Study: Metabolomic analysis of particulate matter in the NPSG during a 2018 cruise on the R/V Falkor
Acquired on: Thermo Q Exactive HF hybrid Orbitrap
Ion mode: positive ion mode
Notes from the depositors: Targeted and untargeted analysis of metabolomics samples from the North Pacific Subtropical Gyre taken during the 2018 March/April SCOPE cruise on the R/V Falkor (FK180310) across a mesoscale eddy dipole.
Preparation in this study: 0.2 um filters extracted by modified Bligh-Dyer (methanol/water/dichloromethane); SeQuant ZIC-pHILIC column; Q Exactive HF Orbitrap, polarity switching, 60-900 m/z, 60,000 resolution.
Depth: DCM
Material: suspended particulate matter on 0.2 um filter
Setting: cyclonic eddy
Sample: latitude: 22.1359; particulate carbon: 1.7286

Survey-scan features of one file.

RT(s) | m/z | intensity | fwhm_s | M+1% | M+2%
227 | 339.142 | 5.3e4 | 16 | - | -
227 | 158.027 | 5.2e4 | 10 | - | -
227 | 249.185 | 4.6e4 | 11 | - | -
227 | 246.134 | 8.6e4 | 354 | - | -
227 | 386.043 | 5.6e4 | 9 | - | -
227 | 345.191 | 5.2e4 | 39 | - | -
229 | 284.295 | 5.6e4 | 14 | - | -
229 | 236.149 | 5.0e4 | 9 | - | -
230 | 107.086 | 2.4e5 | 460 | - | -
230 | 154.053 | 2.0e5 | 16 | - | -
230 | 194.085 | 9.2e4 | 277 | - | -
230 | 449.090 | 7.5e4 | 14 | - | -
230 | 121.030 | 6.7e4 | 13 | - | -
230 | 160.038 | 5.1e4 | 5 | - | -
230 | 223.169 | 4.8e4 | 19 | - | -
230 | 85.029 | 4.3e4 | 5 | - | -
231 | 310.311 | 6.4e4 | 80 | - | -
231 | 341.104 | 5.8e4 | 14 | - | -
231 | 287.089 | 5.5e4 | 27 | - | -
231 | 259.154 | 5.3e4 | 56 | - | -
232 | 432.259 | 7.4e4 | 108 | - | -
232 | 310.186 | 6.3e4 | 60 | - | -
232 | 402.249 | 5.6e4 | 62 | - | -
232 | 369.227 | 5.6e4 | 16 | - | -
232 | 258.170 | 5.2e4 | 62 | - | -
232 | 198.113 | 5.1e4 | 18 | - | -
232 | 184.097 | 5.0e4 | 7 | - | -
232 | 167.118 | 4.9e4 | 39 | - | -
232 | 359.206 | 4.9e4 | 9 | - | -
232 | 366.249 | 4.8e4 | 7 | - | -
232 | 118.123 | 4.6e4 | 5 | - | -
232 | 420.223 | 4.1e4 | 6 | - | -
233 | 122.105 | 6.4e4 | 9 | - | -
233 | 157.123 | 6.0e4 | 23 | - | -
234 | 241.004 | 6.0e4 | 38 | - | -
234 | 167.154 | 4.9e4 | 16 | - | -
235 | 292.212 | 5.0e4 | 8 | - | -
235 | 126.092 | 4.7e4 | 52 | - | -
235 | 220.155 | 4.3e4 | 6 | - | -
236 | 218.103 | 6.4e4 | 82 | - | -
